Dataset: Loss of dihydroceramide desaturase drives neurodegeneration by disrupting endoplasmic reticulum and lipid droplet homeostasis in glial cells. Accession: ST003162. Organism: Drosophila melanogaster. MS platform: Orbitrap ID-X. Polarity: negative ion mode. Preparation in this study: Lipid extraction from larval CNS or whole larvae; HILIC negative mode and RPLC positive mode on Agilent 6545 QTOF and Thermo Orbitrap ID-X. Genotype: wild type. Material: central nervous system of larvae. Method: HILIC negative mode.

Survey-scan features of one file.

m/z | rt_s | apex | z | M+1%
106.041 | 489 | 4.1e3 | - | -
260.125 | 489 | 3.4e3 | - | -
111.056 | 489 | 3.4e3 | - | -
242.115 | 489 | 2.4e3 | - | -
73.029 | 489 | 2.0e3 | - | -
184.051 | 489 | 1.8e3 | - | -
206.968 | 490 | 5.2e3 | - | -
129.019 | 490 | 3.4e3 | - | -
144.056 | 490 | 3.2e3 | - | -
123.056 | 490 | 2.8e3 | - | -
187.098 | 490 | 2.7e3 | - | -
81.046 | 490 | 2.2e3 | - | -
304.945 | 490 | 2.0e3 | - | -
326.926 | 490 | 1.9e3 | - | -
82.041 | 490 | 1.7e3 | - | -
157.052 | 492 | 1.2e4 | 1 | 11
118.051 | 492 | 7.5e3 | - | -
125.900 | 492 | 5.4e3 | - | -
171.102 | 492 | 3.4e3 | - | -
143.035 | 492 | 2.8e3 | - | -
122.036 | 492 | 2.7e3 | - | -
132.030 | 492 | 2.4e3 | - | -
129.030 | 492 | 2.3e3 | - | -
132.056 | 492 | 2.2e3 | - | -
110.036 | 492 | 2.1e3 | - | -
196.938 | 492 | 2.0e3 | - | -
135.020 | 492 | 1.8e3 | - | -
160.051 | 492 | 1.8e3 | - | -
105.019 | 492 | 1.7e3 | - | -
159.031 | 494 | 7.4e3 | - | -
181.052 | 494 | 4.7e3 | - | -
154.026 | 494 | 3.4e3 | - | -
144.020 | 494 | 3.2e3 | - | -
115.040 | 494 | 3.0e3 | - | -
103.015 | 494 | 2.7e3 | - | -
122.025 | 494 | 2.6e3 | - | -
105.046 | 494 | 2.5e3 | - | -
164.046 | 494 | 2.4e3 | - | -
117.929 | 494 | 2.4e3 | - | -
98.967 | 494 | 2.4e3 | - | -
94.993 | 494 | 2.2e3 | - | -
182.036 | 494 | 1.8e3 | - | -
101.061 | 494 | 1.8e3 | - | -
113.036 | 496 | 1.9e4 | - | -
116.035 | 496 | 1.8e4 | - | -
144.975 | 496 | 5.2e3 | - | -
125.036 | 496 | 4.9e3 | - | -
162.031 | 496 | 4.7e3 | - | -
133.041 | 496 | 4.7e3 | - | -
166.973 | 496 | 3.6e3 | - | -
120.057 | 496 | 3.5e3 | - | -
148.051 | 496 | 3.5e3 | - | -
158.036 | 496 | 3.4e3 | - | -
87.045 | 496 | 3.3e3 | - | -
127.051 | 496 | 3.1e3 | - | -
85.004 | 496 | 2.2e3 | - | -
176.046 | 496 | 2.1e3 | - | -
166.051 | 496 | 2.1e3 | - | -
127.897 | 496 | 2.0e3 | - | -
294.179 | 496 | 1.9e3 | - | -
99.926 | 498 | 4.8e3 | - | -
102.056 | 498 | 4.4e3 | - | -
106.041 | 498 | 4.2e3 | - | -
137.035 | 498 | 4.1e3 | - | -
112.040 | 498 | 3.0e3 | - | -
158.047 | 498 | 2.6e3 | - | -
130.931 | 498 | 2.5e3 | - | -
118.951 | 498 | 2.3e3 | - | -
269.249 | 498 | 2.1e3 | - | -
134.036 | 498 | 1.8e3 | - | -
117.046 | 498 | 1.8e3 | - | -
104.035 | 498 | 1.8e3 | - | -
156.041 | 500 | 2.0e3 | - | -
103.999 | 500 | 1.8e3 | - | -
110.036 | 500 | 1.8e3 | - | -
162.031 | 502 | 5.6e3 | - | -
139.051 | 502 | 3.5e3 | - | -
144.020 | 502 | 3.4e3 | - | -
132.057 | 502 | 2.9e3 | - | -
153.030 | 502 | 2.5e3 | - | -
277.129 | 502 | 2.4e3 | - | -
122.025 | 502 | 2.3e3 | - | -
99.045 | 502 | 2.0e3 | - | -
129.019 | 504 | 3.2e3 | - | -
93.035 | 504 | 2.7e3 | - | -
188.939 | 504 | 2.3e3 | - | -
199.170 | 504 | 2.3e3 | - | -
146.036 | 504 | 2.2e3 | - | -
123.020 | 504 | 1.8e3 | - | -
80.965 | 506 | 8.8e3 | - | -
154.947 | 506 | 6.3e3 | - | -
96.009 | 506 | 5.2e3 | - | -
96.977 | 506 | 4.9e3 | - | -
125.900 | 506 | 4.6e3 | - | -
98.967 | 506 | 2.7e3 | - | -
158.944 | 506 | 2.7e3 | - | -
161.047 | 506 | 2.3e3 | - | -
176.046 | 506 | 2.2e3 | - | -
134.036 | 506 | 2.1e3 | - | -
108.045 | 506 | 2.1e3 | - | -
